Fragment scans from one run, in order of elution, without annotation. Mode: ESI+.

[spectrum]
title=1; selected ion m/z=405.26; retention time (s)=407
|ProductMz|Int.|
|---|---|
|95.23|28|
|133.01|33|
|133.05|53|
|136.98|43|
|149.96|42|
|163.83|21|
|212.91|48|
|212.97|34|
|270.87|41|
|276.95|52|
|279.13|26|
|292.93|35|
|293.14|25|
|294.85|27|
|319.26|55|
|341.25|33|
|342.71|59|
|347.22|45|
|349.16|40|
|359.20|41|
|360.23|46|
|364.24|31|
|389.28|30|
|403.22|41|
|403.27|35|
|405.17|44|
|405.27|100|
|405.34|49|

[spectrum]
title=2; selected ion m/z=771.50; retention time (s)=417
|ProductMz|Int.|
|---|---|
|75.96|20|
|88.10|24|
|138.12|32|
|176.09|30|
|199.10|25|
|207.03|24|
|226.95|24|
|277.07|28|
|317.10|19|
|350.90|25|
|362.93|21|
|369.18|19|
|393.15|18|
|402.97|17|
|437.22|22|
|445.36|18|
|463.34|19|
|480.99|21|
|507.33|30|
|527.23|21|
|531.48|18|
|540.81|18|
|562.80|20|
|588.74|19|
|646.37|26|
|768.53|26|
|769.57|28|
|771.48|100|

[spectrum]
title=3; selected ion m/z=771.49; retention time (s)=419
|ProductMz|Int.|
|---|---|
|65.27|27|
|234.88|32|
|243.11|36|
|277.13|29|
|284.19|31|
|341.12|27|
|369.14|34|
|417.19|27|
|425.02|34|
|432.93|25|
|444.19|28|
|448.79|29|
|479.25|39|
|511.31|29|
|534.88|27|
|537.96|34|
|539.92|31|
|565.09|25|
|565.13|25|
|573.08|28|
|613.31|29|
|630.70|28|
|660.06|30|
|686.38|25|
|691.76|25|
|716.99|27|
|771.14|32|
|771.49|100|

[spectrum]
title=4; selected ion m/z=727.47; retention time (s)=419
|ProductMz|Int.|
|---|---|
|121.06|11|
|190.40|10|
|206.76|9|
|217.04|10|
|240.23|11|
|258.15|8|
|258.90|11|
|271.14|9|
|287.14|13|
|345.18|9|
|366.13|10|
|375.26|12|
|390.85|8|
|392.26|10|
|403.26|8|
|410.74|14|
|414.14|9|
|439.14|9|
|584.47|8|
|591.35|9|
|641.36|18|
|642.36|15|
|666.82|8|
|707.59|9|
|724.92|10|
|727.47|100|
|727.56|9|
|727.62|9|

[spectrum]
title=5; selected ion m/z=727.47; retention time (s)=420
|ProductMz|Int.|
|---|---|
|129.99|23|
|168.07|27|
|186.07|20|
|200.09|23|
|212.30|24|
|223.07|20|
|227.12|21|
|230.97|27|
|243.95|20|
|271.17|21|
|287.14|36|
|301.14|26|
|347.16|20|
|357.14|20|
|371.16|28|
|385.25|22|
|427.21|21|
|472.83|25|
|475.33|21|
|497.06|20|
|522.78|32|
|545.32|32|
|606.20|27|
|652.78|20|
|725.42|22|
|725.61|21|
|727.46|100|
|727.70|21|

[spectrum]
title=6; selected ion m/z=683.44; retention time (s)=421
|ProductMz|Int.|
|---|---|
|92.56|14|
|97.51|14|
|127.04|15|
|207.10|11|
|232.10|10|
|270.98|12|
|277.17|15|
|291.23|10|
|309.15|12|
|317.14|9|
|348.24|11|
|349.23|9|
|357.14|14|
|359.14|11|
|379.16|11|
|411.20|11|
|431.24|10|
|495.42|15|
|513.25|10|
|520.95|10|
|521.94|11|
|554.36|11|
|564.75|14|
|574.91|12|
|628.30|9|
|681.54|13|
|683.43|100|
|683.58|10|

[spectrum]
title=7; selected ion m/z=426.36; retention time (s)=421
|ProductMz|Int.|
|---|---|
|63.56|21|
|133.84|16|
|134.05|41|
|149.04|100|
|150.07|21|
|164.09|20|
|167.08|21|
|168.05|16|
|169.05|19|
|177.08|22|
|179.14|19|
|181.09|25|
|214.10|15|
|220.94|17|
|221.01|19|
|223.11|20|
|250.13|16|
|251.67|26|
|277.01|17|
|279.86|20|
|300.88|19|
|300.97|15|
|342.23|18|
|349.19|15|
|357.15|15|
|369.13|16|
|377.51|19|
|385.17|18|

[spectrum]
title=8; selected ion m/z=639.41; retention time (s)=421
|ProductMz|Int.|
|---|---|
|139.08|11|
|194.09|12|
|215.09|13|
|226.97|13|
|237.96|11|
|271.19|14|
|273.31|13|
|281.17|10|
|303.16|13|
|305.09|13|
|313.14|12|
|351.35|13|
|371.16|22|
|392.87|11|
|397.26|10|
|414.89|16|
|438.13|17|
|523.82|11|
|526.94|15|
|543.26|12|
|561.06|12|
|581.40|13|
|594.38|12|
|597.08|11|
|598.09|11|
|609.26|12|
|636.43|11|
|639.41|100|

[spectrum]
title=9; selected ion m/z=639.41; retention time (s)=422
|ProductMz|Int.|
|---|---|
|142.06|15|
|149.05|13|
|151.64|16|
|158.97|14|
|171.06|13|
|179.07|14|
|195.09|14|
|199.10|15|
|231.00|16|
|257.14|13|
|283.23|18|
|287.07|16|
|329.13|16|
|342.15|13|
|354.84|15|
|371.16|13|
|375.18|16|
|392.86|17|
|411.82|18|
|432.80|16|
|439.15|15|
|449.92|15|
|471.83|14|
|553.30|31|
|555.26|15|
|607.34|14|
|639.31|14|
|639.41|100|

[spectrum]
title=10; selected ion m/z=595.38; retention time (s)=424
|ProductMz|Int.|
|---|---|
|176.62|26|
|200.10|22|
|235.10|31|
|243.13|20|
|246.10|23|
|246.14|31|
|258.90|23|
|259.11|23|
|268.97|20|
|283.22|23|
|331.18|20|
|332.76|20|
|347.16|26|
|393.28|21|
|405.84|22|
|414.20|21|
|415.18|22|
|425.10|21|
|473.34|21|
|509.27|45|
|510.25|23|
|510.28|33|
|510.77|25|
|523.03|28|
|563.39|21|
|593.34|20|
|593.41|23|
|595.38|100|

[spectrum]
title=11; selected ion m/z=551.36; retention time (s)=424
|ProductMz|Int.|
|---|---|
|141.06|27|
|166.09|26|
|170.09|26|
|199.09|31|
|223.05|24|
|261.14|34|
|263.12|35|
|274.16|27|
|295.79|30|
|307.15|28|
|339.21|26|
|360.85|26|
|377.22|27|
|396.22|34|
|405.19|28|
|413.79|24|
|426.87|23|
|438.26|26|
|447.37|24|
|466.26|23|
|495.10|29|
|505.31|25|
|509.57|24|
|526.37|24|
|548.34|27|
|548.84|24|
|549.30|32|
|551.35|100|

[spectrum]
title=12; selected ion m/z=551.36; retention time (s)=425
|ProductMz|Int.|
|---|---|
|121.09|13|
|127.04|12|
|147.06|11|
|179.11|12|
|199.09|11|
|224.91|13|
|230.96|12|
|245.12|12|
|249.18|11|
|308.13|11|
|321.94|13|
|341.26|14|
|410.84|11|
|425.23|12|
|436.97|11|
|451.26|14|
|465.24|26|
|466.25|11|
|467.27|11|
|469.26|12|
|503.36|12|
|505.16|11|
|531.44|11|
|533.35|11|
|551.35|100|
|551.42|17|
|551.50|12|
|551.63|11|

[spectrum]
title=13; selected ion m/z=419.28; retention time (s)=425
|ProductMz|Int.|
|---|---|
|82.22|25|
|88.99|20|
|94.52|8|
|106.08|26|
|126.07|39|
|154.99|37|
|189.30|31|
|190.04|24|
|209.07|26|
|217.98|30|
|236.12|31|
|271.18|26|
|316.64|12|
|318.95|27|
|321.14|23|
|335.85|22|
|349.18|23|
|363.80|14|
|373.27|20|
|373.31|23|
|376.18|45|
|388.80|27|
|394.03|26|
|417.30|22|
|417.36|20|
|419.27|100|
|419.31|46|

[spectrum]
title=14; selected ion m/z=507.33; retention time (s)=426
|ProductMz|Int.|
|---|---|
|54.65|16|
|94.10|12|
|123.11|13|
|130.96|11|
|131.09|14|
|142.07|14|
|177.09|12|
|191.70|12|
|202.89|16|
|208.18|13|
|223.09|12|
|224.92|12|
|231.73|15|
|234.91|14|
|258.98|14|
|260.87|11|
|267.07|12|
|284.88|12|
|301.02|13|
|350.28|16|
|370.09|12|
|376.35|16|
|387.26|13|
|423.21|12|
|505.34|11|
|505.41|16|
|507.33|100|
|507.40|16|

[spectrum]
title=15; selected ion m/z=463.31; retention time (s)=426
|ProductMz|Int.|
|---|---|
|105.95|30|
|128.54|23|
|131.08|27|
|144.22|23|
|144.53|31|
|163.11|28|
|171.06|32|
|173.01|29|
|173.71|29|
|264.98|30|
|279.14|22|
|285.99|23|
|292.98|29|
|295.09|25|
|312.87|24|
|318.99|23|
|321.14|27|
|351.18|23|
|366.21|24|
|376.73|24|
|379.13|24|
|397.12|23|
|404.27|28|
|407.23|22|
|425.13|28|
|437.20|25|
|463.18|22|
|463.31|100|

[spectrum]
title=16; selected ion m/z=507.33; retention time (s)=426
|ProductMz|Int.|
|---|---|
|93.58|11|
|102.07|12|
|110.03|11|
|111.89|12|
|122.07|12|
|135.09|11|
|142.05|12|
|164.12|11|
|172.07|11|
|175.04|11|
|179.07|10|
|192.02|10|
|206.06|11|
|214.12|10|
|243.12|25|
|252.71|10|
|329.22|13|
|332.03|10|
|336.82|13|
|358.79|11|
|371.16|14|
|381.17|12|
|387.31|11|
|396.08|11|
|421.23|27|
|440.20|12|
|467.31|11|
|507.33|100|

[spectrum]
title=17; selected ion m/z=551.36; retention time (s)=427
|ProductMz|Int.|
|---|---|
|82.86|20|
|119.08|15|
|171.06|15|
|189.07|17|
|199.09|19|
|200.09|19|
|205.01|20|
|215.09|14|
|218.94|18|
|218.98|17|
|277.14|14|
|287.15|17|
|287.18|16|
|331.17|17|
|346.91|13|
|402.79|16|
|409.78|13|
|421.98|14|
|437.19|19|
|465.24|14|
|490.34|21|
|511.38|17|
|512.84|16|
|533.01|16|
|549.26|14|
|549.38|13|
|551.30|14|
|551.35|100|

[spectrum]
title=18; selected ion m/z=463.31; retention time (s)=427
|ProductMz|Int.|
|---|---|
|66.83|11|
|127.03|14|
|134.10|15|
|142.06|10|
|175.67|10|
|191.04|12|
|212.04|11|
|240.96|10|
|251.78|10|
|269.00|10|
|280.00|12|
|305.00|9|
|305.20|10|
|324.04|12|
|338.28|11|
|360.26|10|
|363.09|11|
|365.07|11|
|366.13|15|
|378.17|16|
|379.09|9|
|381.14|10|
|392.83|10|
|401.17|12|
|405.21|11|
|454.39|11|
|463.30|100|
|463.34|10|

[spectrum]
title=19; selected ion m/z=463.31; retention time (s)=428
|ProductMz|Int.|
|---|---|
|95.89|8|
|103.96|8|
|133.02|10|
|171.06|9|
|176.90|8|
|188.06|15|
|189.04|11|
|193.03|10|
|199.10|8|
|213.03|8|
|232.09|11|
|234.11|8|
|244.26|9|
|253.14|8|
|266.14|10|
|286.07|9|
|292.05|10|
|293.21|9|
|301.98|8|
|319.36|8|
|337.17|22|
|338.15|8|
|419.17|8|
|420.17|9|
|451.33|9|
|463.16|9|
|463.30|100|
|463.36|14|

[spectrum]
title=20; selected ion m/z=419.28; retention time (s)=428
|ProductMz|Int.|
|---|---|
|87.34|8|
|111.05|9|
|130.38|7|
|155.07|8|
|172.06|7|
|184.72|6|
|190.04|7|
|191.11|6|
|192.45|8|
|193.08|8|
|205.11|9|
|208.15|6|
|234.12|6|
|234.59|8|
|252.81|6|
|263.17|6|
|264.97|8|
|277.70|8|
|293.13|11|
|293.16|6|
|306.88|7|
|321.23|6|
|324.86|6|
|375.19|8|
|401.36|6|
|417.29|7|
|419.14|10|
|419.28|100|

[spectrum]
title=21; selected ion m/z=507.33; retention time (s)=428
|ProductMz|Int.|
|---|---|
|123.09|16|
|141.07|16|
|142.06|21|
|155.06|15|
|158.02|18|
|161.02|18|
|171.06|20|
|171.12|15|
|199.21|18|
|214.19|17|
|247.21|18|
|271.16|16|
|307.17|16|
|336.63|16|
|359.74|22|
|363.15|19|
|371.16|15|
|372.16|16|
|383.15|21|
|395.10|16|
|420.26|17|
|430.29|17|
|435.13|17|
|441.19|15|
|445.24|19|
|504.33|18|
|505.33|15|
|507.33|100|

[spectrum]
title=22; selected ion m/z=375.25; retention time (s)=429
|ProductMz|Int.|
|---|---|
|71.47|16|
|124.09|19|
|132.09|24|
|138.95|23|
|156.96|19|
|160.92|27|
|166.08|5|
|178.10|14|
|193.05|14|
|229.02|19|
|240.87|14|
|249.11|16|
|256.86|13|
|259.35|19|
|263.12|23|
|280.77|16|
|286.27|11|
|290.14|24|
|295.07|15|
|319.18|18|
|328.73|12|
|354.35|9|
|375.20|12|
|375.25|100|

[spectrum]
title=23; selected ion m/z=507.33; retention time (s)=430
|ProductMz|Int.|
|---|---|
|78.54|28|
|128.95|31|
|153.07|27|
|163.83|25|
|164.97|23|
|203.51|27|
|255.44|33|
|258.93|27|
|275.08|24|
|275.11|25|
|279.12|27|
|281.81|27|
|293.29|23|
|304.02|25|
|371.16|42|
|372.15|24|
|379.10|23|
|421.99|28|
|432.27|28|
|436.28|28|
|457.27|24|
|459.29|29|
|466.17|24|
|469.16|24|
|484.65|23|
|505.34|37|
|507.33|100|
|507.37|25|

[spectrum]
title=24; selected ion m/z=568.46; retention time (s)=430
|ProductMz|Int.|
|---|---|
|82.23|30|
|83.88|27|
|94.36|31|
|95.92|45|
|158.96|39|
|200.13|42|
|208.91|33|
|252.26|37|
|264.14|28|
|311.29|91|
|312.29|27|
|322.82|47|
|330.88|33|
|368.35|100|
|369.35|63|
|388.75|33|
|394.36|48|
|396.23|35|
|406.84|29|
|411.18|35|
|429.36|33|
|433.26|31|
|450.45|28|
|526.37|28|
|533.28|28|
|565.31|33|
|566.32|33|
|568.30|36|

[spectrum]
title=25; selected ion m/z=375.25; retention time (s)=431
|ProductMz|Int.|
|---|---|
|63.78|32|
|89.82|37|
|113.82|24|
|169.99|17|
|186.93|37|
|187.07|30|
|199.00|36|
|203.14|34|
|221.85|38|
|223.12|33|
|232.98|27|
|236.73|46|
|249.10|23|
|251.72|32|
|261.14|43|
|267.02|31|
|272.87|42|
|275.96|36|
|298.16|43|
|317.17|29|
|321.19|34|
|329.20|23|
|375.25|100|

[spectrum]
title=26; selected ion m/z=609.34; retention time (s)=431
|ProductMz|Int.|
|---|---|
|114.11|12|
|121.10|16|
|127.11|15|
|172.22|17|
|184.90|13|
|226.91|10|
|250.15|12|
|252.13|16|
|271.02|14|
|287.13|10|
|321.12|12|
|355.24|11|
|356.57|12|
|373.26|10|
|387.06|12|
|407.16|14|
|408.84|12|
|427.52|16|
|462.40|11|
|468.46|13|
|475.24|12|
|477.98|12|
|493.31|14|
|531.74|17|
|607.39|11|
|607.63|17|
|609.34|100|
|609.40|29|

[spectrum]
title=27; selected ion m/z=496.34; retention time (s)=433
|ProductMz|Int.|
|---|---|
|59.07|38|
|116.11|49|
|123.05|63|
|133.98|37|
|158.96|47|
|209.08|40|
|251.08|40|
|255.15|34|
|296.09|60|
|313.99|38|
|337.20|35|
|353.21|48|
|357.15|59|
|361.93|47|
|367.16|37|
|371.16|62|
|374.82|66|
|379.21|35|
|383.27|45|
|385.81|52|
|412.22|59|
|430.51|49|
|435.30|38|
|441.21|44|
|475.19|41|
|493.31|43|
|494.35|52|
|496.32|100|

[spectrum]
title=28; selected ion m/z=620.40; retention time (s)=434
|ProductMz|Int.|
|---|---|
|74.84|32|
|124.25|35|
|126.50|24|
|177.02|29|
|177.16|31|
|178.18|26|
|181.09|23|
|226.94|34|
|267.14|24|
|280.91|33|
|287.20|27|
|299.11|28|
|310.31|34|
|357.14|23|
|359.24|28|
|379.02|26|
|381.25|23|
|405.32|23|
|411.29|38|
|411.30|31|
|455.13|36|
|460.82|32|
|461.37|28|
|488.82|27|
|529.23|26|
|558.43|24|
|600.23|28|
|620.42|100|

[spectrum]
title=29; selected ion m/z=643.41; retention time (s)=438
|ProductMz|Int.|
|---|---|
|46.49|25|
|90.97|26|
|149.07|25|
|189.06|29|
|215.04|28|
|216.91|25|
|218.92|33|
|254.96|25|
|265.05|28|
|301.21|25|
|318.84|30|
|339.09|32|
|350.12|26|
|368.83|25|
|370.79|30|
|371.16|28|
|435.30|26|
|495.36|51|
|496.38|32|
|504.77|25|
|537.42|30|
|554.39|100|
|555.38|43|
|564.42|33|
|598.89|26|
|618.85|31|
|643.41|94|
|643.48|29|

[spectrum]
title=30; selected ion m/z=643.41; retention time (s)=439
|ProductMz|Int.|
|---|---|
|105.85|15|
|107.09|13|
|123.12|13|
|158.96|15|
|164.15|14|
|171.04|17|
|206.10|13|
|228.09|19|
|283.56|13|
|295.85|14|
|327.97|35|
|332.85|14|
|346.07|14|
|371.17|20|
|371.23|15|
|384.88|15|
|467.34|18|
|489.13|20|
|545.35|14|
|554.40|74|
|555.42|19|
|582.39|15|
|608.37|22|
|609.39|14|
|640.74|16|
|643.41|100|
|643.51|17|
|643.75|17|

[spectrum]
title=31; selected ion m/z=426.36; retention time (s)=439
|ProductMz|Int.|
|---|---|
|45.71|15|
|69.60|15|
|103.00|14|
|104.50|19|
|105.04|16|
|125.07|19|
|133.05|16|
|134.05|15|
|141.01|14|
|149.04|100|
|150.04|18|
|167.05|46|
|168.06|14|
|203.01|13|
|215.07|13|
|220.94|14|
|224.92|17|
|255.05|15|
|288.30|12|
|295.27|12|
|303.15|18|
|319.23|12|
|356.21|14|
|378.18|13|
|383.16|12|
|398.03|14|
|407.13|17|
|426.25|13|

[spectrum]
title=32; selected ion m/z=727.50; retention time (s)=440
|ProductMz|Int.|
|---|---|
|135.03|21|
|191.11|30|
|227.12|19|
|240.93|22|
|262.90|21|
|264.17|26|
|295.12|19|
|298.89|21|
|371.15|19|
|385.86|19|
|399.86|21|
|400.85|21|
|402.83|27|
|429.26|18|
|431.99|20|
|434.90|19|
|449.38|23|
|517.33|23|
|538.90|22|
|542.50|23|
|562.72|26|
|570.86|24|
|580.76|21|
|591.32|20|
|687.45|21|
|720.56|25|
|725.34|23|
|727.50|100|

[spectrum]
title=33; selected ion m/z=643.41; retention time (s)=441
|ProductMz|Int.|
|---|---|
|126.02|22|
|167.08|17|
|189.07|21|
|192.57|19|
|205.12|21|
|219.05|21|
|226.95|19|
|274.08|21|
|281.27|18|
|299.11|21|
|310.04|18|
|343.14|19|
|346.06|21|
|347.20|17|
|363.97|24|
|371.16|27|
|389.17|18|
|442.33|18|
|507.32|20|
|509.39|27|
|531.50|18|
|554.40|65|
|556.42|20|
|619.42|26|
|626.37|18|
|635.38|22|
|643.41|100|
|643.56|19|

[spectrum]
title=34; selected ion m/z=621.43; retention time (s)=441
|ProductMz|Int.|
|---|---|
|72.37|47|
|107.09|49|
|122.02|51|
|135.12|54|
|137.07|91|
|149.06|85|
|167.08|46|
|168.22|47|
|211.12|44|
|252.10|50|
|258.07|49|
|279.11|46|
|280.09|46|
|297.12|82|
|307.30|100|
|308.20|54|
|323.37|47|
|331.37|50|
|333.23|53|
|335.17|46|
|360.90|45|
|379.34|45|
|402.34|52|
|461.23|47|
|554.37|47|
|584.40|51|
|619.49|94|
|619.59|46|

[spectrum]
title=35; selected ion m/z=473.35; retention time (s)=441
|ProductMz|Int.|
|---|---|
|54.57|25|
|78.52|24|
|101.99|28|
|114.95|26|
|122.10|25|
|135.00|25|
|191.14|29|
|205.04|18|
|207.11|31|
|225.08|21|
|305.18|21|
|341.17|27|
|360.88|21|
|371.05|23|
|377.22|30|
|387.30|21|
|405.17|21|
|405.21|20|
|410.90|25|
|411.24|27|
|416.29|26|
|419.31|34|
|431.34|24|
|455.31|28|
|471.33|19|
|471.36|20|
|471.41|19|
|473.35|100|

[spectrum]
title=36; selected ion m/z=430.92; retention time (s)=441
|ProductMz|Int.|
|---|---|
|105.34|22|
|149.64|17|
|150.04|13|
|151.05|19|
|158.96|48|
|165.06|19|
|170.06|21|
|176.84|16|
|183.03|17|
|226.95|13|
|253.42|18|
|260.05|22|
|282.03|14|
|282.86|21|
|294.17|15|
|311.30|14|
|312.28|21|
|345.21|16|
|346.13|14|
|361.24|20|
|383.39|15|
|387.22|19|
|402.60|18|
|408.21|15|
|429.32|100|
|429.39|19|
|431.26|11|
|431.29|16|

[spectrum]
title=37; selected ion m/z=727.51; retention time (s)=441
|ProductMz|Int.|
|---|---|
|70.05|88|
|115.50|62|
|158.96|71|
|159.04|58|
|167.05|61|
|225.06|79|
|237.12|58|
|266.09|67|
|289.24|73|
|313.03|68|
|317.91|59|
|320.85|59|
|327.15|82|
|344.82|59|
|371.17|97|
|388.83|70|
|419.41|61|
|447.27|83|
|453.83|62|
|487.39|83|
|556.49|68|
|567.36|73|
|601.43|79|
|606.40|100|
|633.14|67|
|674.23|86|
|685.46|61|
|727.51|88|

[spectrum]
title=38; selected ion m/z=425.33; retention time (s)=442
|ProductMz|Int.|
|---|---|
|45.92|27|
|52.28|21|
|53.90|27|
|82.46|25|
|107.10|29|
|115.16|21|
|118.02|18|
|121.02|22|
|133.05|82|
|134.05|29|
|135.04|18|
|145.10|29|
|148.86|27|
|149.05|100|
|149.06|38|
|150.05|53|
|167.05|52|
|168.06|26|
|169.05|38|
|176.14|24|
|222.91|20|
|260.90|20|
|262.89|20|
|272.11|25|
|276.20|19|
|310.21|31|
|355.19|20|
|393.28|18|

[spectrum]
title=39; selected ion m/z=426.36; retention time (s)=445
|ProductMz|Int.|
|---|---|
|55.51|25|
|60.51|26|
|99.17|26|
|133.05|100|
|134.05|32|
|135.03|25|
|147.01|24|
|148.91|23|
|149.05|59|
|149.23|20|
|150.05|28|
|151.04|34|
|152.03|20|
|163.07|24|
|163.11|22|
|167.06|31|
|168.05|17|
|185.01|31|
|188.15|28|
|232.88|18|
|268.55|21|
|272.89|22|
|283.04|37|
|343.18|20|
|344.26|17|
|358.25|23|
|385.17|31|
|389.20|26|

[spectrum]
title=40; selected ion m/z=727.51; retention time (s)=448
|ProductMz|Int.|
|---|---|
|72.77|24|
|109.52|24|
|125.94|24|
|147.11|24|
|153.05|46|
|217.09|29|
|226.97|32|
|279.20|32|
|301.21|27|
|360.83|24|
|369.19|31|
|381.91|24|
|417.78|30|
|456.20|26|
|475.99|30|
|481.12|24|
|484.80|29|
|485.98|29|
|498.38|24|
|564.77|30|
|578.81|29|
|589.35|36|
|606.46|25|
|612.41|32|
|650.49|28|
|725.56|26|
|727.35|33|
|727.51|100|

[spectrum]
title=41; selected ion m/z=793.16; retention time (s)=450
|ProductMz|Int.|
|---|---|
|158.96|51|
|177.53|49|
|187.14|81|
|205.09|44|
|213.01|48|
|223.06|63|
|226.94|49|
|226.96|48|
|339.18|60|
|351.21|70|
|373.04|49|
|391.23|46|
|433.31|51|
|444.26|46|
|445.24|51|
|472.79|47|
|480.81|52|
|505.08|52|
|520.05|46|
|525.15|53|
|532.11|44|
|653.53|56|
|661.16|46|
|715.49|44|
|791.29|78|
|793.14|69|
|793.49|48|
|793.54|100|

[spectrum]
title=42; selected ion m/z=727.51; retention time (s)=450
|ProductMz|Int.|
|---|---|
|177.34|18|
|192.78|13|
|226.94|14|
|239.83|13|
|277.17|12|
|315.17|21|
|328.32|12|
|361.27|13|
|371.16|12|
|381.21|12|
|399.13|13|
|419.37|12|
|445.25|15|
|463.26|13|
|463.37|11|
|471.33|13|
|477.25|16|
|500.37|12|
|515.37|12|
|545.78|15|
|634.70|15|
|669.51|14|
|682.48|12|
|686.47|15|
|706.77|14|
|710.60|12|
|725.53|14|
|727.50|100|

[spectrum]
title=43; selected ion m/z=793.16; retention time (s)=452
|ProductMz|Int.|
|---|---|
|81.36|51|
|124.08|58|
|158.97|49|
|192.15|51|
|205.04|43|
|207.14|45|
|217.11|54|
|227.04|54|
|242.09|44|
|261.92|49|
|306.84|52|
|317.19|47|
|366.29|70|
|371.16|62|
|428.79|44|
|431.81|48|
|456.92|55|
|513.08|51|
|567.02|64|
|616.75|55|
|657.03|45|
|668.31|45|
|709.79|53|
|737.48|44|
|793.05|56|
|793.17|100|
|793.24|46|
|793.54|44|

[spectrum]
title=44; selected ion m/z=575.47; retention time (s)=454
|ProductMz|Int.|
|---|---|
|120.92|49|
|135.04|38|
|144.87|49|
|155.05|40|
|170.20|40|
|190.10|38|
|255.12|40|
|271.29|38|
|288.93|38|
|301.20|36|
|303.08|39|
|345.21|38|
|346.03|51|
|358.33|38|
|365.26|70|
|375.27|58|
|397.83|37|
|411.22|40|
|434.31|43|
|470.83|48|
|473.24|52|
|477.16|36|
|480.36|36|
|573.35|52|
|575.20|38|
|575.33|45|
|575.39|38|
|575.46|100|

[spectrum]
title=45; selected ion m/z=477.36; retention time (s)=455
|ProductMz|Int.|
|---|---|
|96.85|35|
|125.10|35|
|127.37|32|
|135.00|100|
|137.10|33|
|142.51|45|
|149.02|30|
|163.99|30|
|167.06|31|
|199.88|30|
|203.14|33|
|205.05|41|
|207.06|41|
|209.06|38|
|223.06|30|
|224.07|72|
|225.07|31|
|242.14|34|
|249.11|42|
|259.02|32|
|332.20|44|
|365.20|36|
|387.34|32|
|404.21|30|
|415.29|31|
|467.90|37|
|475.44|33|
|477.40|40|

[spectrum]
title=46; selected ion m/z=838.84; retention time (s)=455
|ProductMz|Int.|
|---|---|
|107.68|34|
|157.47|33|
|158.97|32|
|158.99|47|
|172.15|43|
|226.95|100|
|233.15|40|
|243.94|36|
|246.16|34|
|270.98|37|
|319.14|44|
|343.25|36|
|347.27|40|
|362.92|67|
|430.92|81|
|547.28|38|
|561.31|38|
|581.77|51|
|592.78|33|
|632.36|38|
|713.20|39|
|774.34|38|
|775.24|33|
|778.20|39|
|835.56|34|
|837.20|36|
|838.48|59|
|838.64|33|

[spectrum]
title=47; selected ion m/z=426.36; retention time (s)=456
|ProductMz|Int.|
|---|---|
|47.46|17|
|54.80|11|
|59.89|15|
|92.39|16|
|95.44|14|
|123.41|19|
|133.05|50|
|134.05|11|
|144.51|7|
|149.05|100|
|150.06|15|
|150.10|11|
|150.54|7|
|151.04|17|
|152.12|22|
|162.05|16|
|167.06|50|
|167.10|15|
|168.05|33|
|169.04|16|
|169.26|10|
|170.03|10|
|234.89|18|
|239.12|16|
|314.16|8|
|325.16|15|
|365.19|10|
|385.18|11|

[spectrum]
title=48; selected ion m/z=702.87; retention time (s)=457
|ProductMz|Int.|
|---|---|
|71.63|22|
|81.61|23|
|84.60|26|
|90.98|20|
|94.66|28|
|121.07|19|
|135.05|27|
|171.64|22|
|226.95|100|
|249.14|20|
|253.23|22|
|255.18|40|
|294.93|20|
|339.12|25|
|355.06|21|
|362.94|21|
|367.81|22|
|442.93|22|
|458.34|23|
|459.33|22|
|461.97|27|
|515.23|26|
|552.84|23|
|615.41|23|
|671.90|24|
|699.97|37|
|702.47|29|
|702.79|23|

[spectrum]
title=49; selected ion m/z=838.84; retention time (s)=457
|ProductMz|Int.|
|---|---|
|45.31|22|
|56.41|20|
|107.48|22|
|122.27|29|
|158.99|19|
|164.70|19|
|177.87|27|
|182.33|18|
|200.96|21|
|226.95|100|
|227.96|27|
|280.91|24|
|283.25|21|
|294.93|23|
|350.73|27|
|359.26|22|
|362.92|36|
|362.97|22|
|371.17|24|
|424.82|19|
|429.33|19|
|432.86|19|
|444.32|22|
|450.87|20|
|469.29|19|
|491.04|19|
|505.19|21|
|837.19|24|

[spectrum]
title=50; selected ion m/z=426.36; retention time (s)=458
|ProductMz|Int.|
|---|---|
|45.28|12|
|48.90|18|
|54.24|16|
|62.89|13|
|79.30|15|
|100.67|13|
|107.10|17|
|116.80|15|
|116.98|11|
|133.05|72|
|134.06|15|
|135.04|13|
|145.04|13|
|149.05|100|
|150.05|15|
|151.05|15|
|161.13|16|
|165.17|13|
|167.06|41|
|169.04|15|
|171.02|18|
|179.09|12|
|194.08|12|
|213.62|12|
|221.14|11|
|229.00|16|
|242.89|12|
|344.21|11|

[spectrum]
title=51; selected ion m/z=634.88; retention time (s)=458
|ProductMz|Int.|
|---|---|
|151.58|27|
|158.96|70|
|159.41|26|
|162.04|27|
|226.95|100|
|237.16|37|
|239.79|27|
|280.24|29|
|286.02|32|
|309.17|29|
|310.30|36|
|333.28|27|
|342.42|26|
|359.29|34|
|360.89|39|
|404.88|34|
|432.85|29|
|444.36|29|
|445.32|29|
|457.80|31|
|469.60|36|
|501.35|27|
|515.31|38|
|516.39|32|
|545.39|37|
|555.39|31|
|634.51|29|
|634.90|36|

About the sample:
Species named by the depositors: Actinomyces
Acquired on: maXis
Study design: Fractions of extracts from 39 marine-derived actinomycete bacterial strains were analysed by LC-MS for natural product discovery. Solvent blanks are interspersed between samples. No experimental comparison is designed.
Data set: ICBG Stuffs Upload
